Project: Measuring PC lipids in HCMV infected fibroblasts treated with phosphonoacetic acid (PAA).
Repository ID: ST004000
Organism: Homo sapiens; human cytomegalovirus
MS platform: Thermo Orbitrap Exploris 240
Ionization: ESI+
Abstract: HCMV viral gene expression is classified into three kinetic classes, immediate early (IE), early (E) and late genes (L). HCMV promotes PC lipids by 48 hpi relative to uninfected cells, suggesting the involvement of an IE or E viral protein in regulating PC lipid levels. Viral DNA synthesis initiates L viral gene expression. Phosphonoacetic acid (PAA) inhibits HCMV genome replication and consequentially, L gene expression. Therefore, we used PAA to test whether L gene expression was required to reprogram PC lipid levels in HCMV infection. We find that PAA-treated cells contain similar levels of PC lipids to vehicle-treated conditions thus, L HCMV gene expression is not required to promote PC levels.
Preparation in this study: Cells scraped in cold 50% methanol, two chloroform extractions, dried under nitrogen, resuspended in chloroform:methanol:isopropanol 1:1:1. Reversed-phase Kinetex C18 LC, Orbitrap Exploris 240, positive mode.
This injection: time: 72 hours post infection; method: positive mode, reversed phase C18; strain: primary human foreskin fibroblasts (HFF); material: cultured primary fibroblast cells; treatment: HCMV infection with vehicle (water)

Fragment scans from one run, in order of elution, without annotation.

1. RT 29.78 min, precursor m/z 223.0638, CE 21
68.024   16.9
72.953   17.3
93.876   17.7
133.123   16.2
149.023   33.1
223.063   100.0

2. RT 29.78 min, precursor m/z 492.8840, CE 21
102.128   100.0
103.002   8.4
118.939   7.8
158.964   11.7
181.161   8.1
182.810   8.5
200.080   9.1
373.788   8.5
383.836   9.0
406.853   7.8
460.505   8.0
487.594   8.4

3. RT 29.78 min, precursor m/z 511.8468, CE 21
64.912   100.0
125.128   77.6
137.966   87.4
147.099   73.5
188.956   80.9
219.919   77.8
221.082   80.2

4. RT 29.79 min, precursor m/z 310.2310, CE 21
58.046   13.8
62.056   13.4
101.860   13.2
125.107   23.2
148.159   12.5
207.186   36.1
208.882   13.7
266.735   13.2
282.889   15.4
310.231   100.0

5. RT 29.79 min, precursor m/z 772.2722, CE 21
83.931   12.0
203.085   100.0
268.239   11.9
344.934   12.3
549.925   15.4
772.273   32.7

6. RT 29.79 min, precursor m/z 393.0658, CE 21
64.034   32.3
75.048   44.9
75.071   37.1
120.933   36.9
149.023   100.0
150.027   56.9
167.034   39.6

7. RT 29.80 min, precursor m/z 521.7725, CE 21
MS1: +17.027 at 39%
64.420   88.8
80.356   95.3
94.956   85.3
117.988   76.8
145.698   100.0
239.617   79.3
289.611   81.5

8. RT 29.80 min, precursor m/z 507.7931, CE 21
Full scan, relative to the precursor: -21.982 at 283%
78.922   73.6
87.040   80.2
94.086   72.0
96.091   85.8
151.038   74.6
164.998   100.0
201.068   83.7
507.795   92.4

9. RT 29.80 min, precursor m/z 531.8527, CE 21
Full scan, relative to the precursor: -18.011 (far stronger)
62.939   82.1
77.141   84.8
83.493   86.1
160.254   95.8
176.878   86.4
212.454   96.6
319.447   100.0

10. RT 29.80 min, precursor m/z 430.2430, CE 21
97.934   46.3
98.984   100.0
104.026   47.0
105.041   44.3
158.964   94.7
173.858   49.7
173.939   52.4
343.326   58.6

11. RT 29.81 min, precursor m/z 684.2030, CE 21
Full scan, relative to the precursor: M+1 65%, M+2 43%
73.047   8.0
91.057   4.6
107.095   3.3
185.079   3.2
203.085   23.5
221.085   4.1
225.043   4.3
239.095   10.6
281.052   4.3
285.010   7.9
341.018   6.9
355.070   19.8
359.028   27.4
418.993   4.6
429.088   38.8
664.744   3.7
684.202   100.0

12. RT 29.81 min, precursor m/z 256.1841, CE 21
51.906   1.5
82.967   1.6
88.098   1.5
122.893   1.6
145.837   1.4
176.006   1.4
194.009   13.8
199.778   1.7
256.184   100.0

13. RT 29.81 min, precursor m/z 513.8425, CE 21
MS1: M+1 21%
91.880   46.0
106.028   34.0
106.085   38.6
408.786   79.9
471.795   100.0
489.806   50.1

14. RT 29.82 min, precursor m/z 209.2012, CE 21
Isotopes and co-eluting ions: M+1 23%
141.017   2.0
149.023   4.1
209.201   100.0

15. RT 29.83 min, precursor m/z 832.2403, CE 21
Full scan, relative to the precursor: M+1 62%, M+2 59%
160.828   4.9
221.085   8.6
230.292   6.2
239.094   11.8
246.166   4.7
281.052   8.6
299.062   24.6
341.047   5.6
355.070   56.8
359.028   9.1
415.036   10.5
429.089   8.6
832.239   100.0

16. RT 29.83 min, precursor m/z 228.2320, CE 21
63.073   5.1
74.928   5.3
104.109   5.3
193.976   5.8
228.232   100.0

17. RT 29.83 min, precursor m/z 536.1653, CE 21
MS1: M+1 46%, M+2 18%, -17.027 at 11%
68.926   21.5
122.963   21.5
174.843   19.7
299.062   59.7
318.227   22.7
415.036   26.6
536.167   100.0

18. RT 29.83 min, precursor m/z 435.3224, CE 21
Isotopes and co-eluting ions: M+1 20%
60.987   67.3
61.967   69.1
62.942   86.4
76.079   98.1
120.039   100.0
201.131   74.2

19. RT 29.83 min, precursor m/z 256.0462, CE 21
66.054   8.7
85.967   7.8
194.009   68.2
256.046   100.0

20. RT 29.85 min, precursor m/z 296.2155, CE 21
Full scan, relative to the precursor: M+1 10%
50.921   5.3
90.977   23.4
125.107   19.9
197.817   6.6
203.085   46.7
207.186   41.5
207.840   5.5
218.205   5.5
296.215   100.0

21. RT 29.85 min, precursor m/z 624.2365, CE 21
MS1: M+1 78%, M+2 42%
186.223   12.0
203.085   100.0
218.821   16.1
221.084   15.8
225.044   14.6
228.955   13.2
239.095   15.1
295.104   20.9
321.006   15.2
363.150   13.4
369.121   22.6
586.067   12.5
624.235   23.9

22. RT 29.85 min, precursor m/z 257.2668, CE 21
128.165   6.3
206.257   6.3
227.957   6.2
257.267   100.0

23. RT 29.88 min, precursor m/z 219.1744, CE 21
86.121   5.8
146.001   5.5
210.877   6.7
219.174   100.0

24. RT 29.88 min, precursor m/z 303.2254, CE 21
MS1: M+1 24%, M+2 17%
57.994   63.4
101.938   66.9
102.128   100.0
105.095   68.8
287.279   70.2

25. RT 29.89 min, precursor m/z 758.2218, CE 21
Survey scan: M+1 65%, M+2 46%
149.045   7.6
158.121   2.5
167.055   7.6
221.084   7.9
225.043   6.7
239.095   6.0
273.135   2.1
281.051   9.9
299.061   33.2
341.019   4.6
344.976   4.1
355.071   11.4
359.028   17.0
415.036   15.8
416.047   2.1
429.089   17.3
503.108   13.4
758.222   100.0

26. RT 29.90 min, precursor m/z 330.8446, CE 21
60.320   16.2
75.481   14.6
156.355   16.4
168.310   16.0
206.510   17.3
266.265   16.2
288.652   15.8
330.844   100.0

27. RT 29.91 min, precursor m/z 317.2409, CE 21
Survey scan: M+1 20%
55.913   37.6
102.128   100.0
169.171   45.6
284.144   46.3

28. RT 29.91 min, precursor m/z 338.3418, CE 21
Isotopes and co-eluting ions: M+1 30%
77.876   8.8
162.819   8.8
164.077   10.5
232.875   9.9
338.341   100.0

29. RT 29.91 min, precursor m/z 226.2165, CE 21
52.047   9.4
55.890   10.9
90.977   19.0
154.160   21.4
203.085   81.8
226.216   100.0

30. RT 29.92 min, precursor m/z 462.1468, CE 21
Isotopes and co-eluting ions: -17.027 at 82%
76.878   93.3
77.957   94.7
200.112   92.9
206.908   100.0
439.010   99.6

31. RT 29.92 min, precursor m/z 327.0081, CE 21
58.915   76.2
67.943   78.6
78.051   93.8
117.150   83.2
135.155   81.2
141.915   100.0
176.151   76.1
203.072   75.9

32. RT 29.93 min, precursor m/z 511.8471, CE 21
94.892   82.9
97.966   90.2
147.137   80.8
229.070   91.5
360.242   89.9
363.057   88.5
509.906   100.0

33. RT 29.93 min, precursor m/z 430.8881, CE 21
95.109   11.2
98.984   29.3
119.041   14.3
158.964   26.9
203.086   100.0
218.004   12.4
223.949   12.1
430.887   27.3

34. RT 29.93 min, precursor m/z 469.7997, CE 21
60.001   75.2
94.115   82.5
234.999   78.1
321.358   100.0

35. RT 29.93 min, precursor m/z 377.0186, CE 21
51.964   12.4
72.014   13.4
91.890   12.5
93.009   12.5
203.085   100.0
211.024   13.4
288.743   15.4
311.291   16.4

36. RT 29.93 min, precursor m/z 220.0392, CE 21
103.052   95.9
135.946   100.0
178.048   82.1

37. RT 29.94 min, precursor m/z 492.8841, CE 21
102.128   100.0
103.131   6.0
158.964   10.0
195.233   5.5
203.085   19.9
286.274   6.3
286.771   6.7
403.164   5.6
469.768   5.5
492.884   11.9

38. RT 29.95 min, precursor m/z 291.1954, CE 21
57.063   34.5
116.838   29.3
124.071   30.1
127.934   31.4
203.085   72.4
291.195   100.0

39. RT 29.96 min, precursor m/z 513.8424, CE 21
61.238   98.0
180.306   94.4
188.890   98.5
209.412   96.6
218.004   100.0
310.059   94.9

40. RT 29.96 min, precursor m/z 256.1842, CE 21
80.942   1.6
108.134   1.5
113.143   1.5
179.010   1.7
194.009   11.0
202.078   11.4
203.084   2.2
231.036   1.6
256.184   100.0
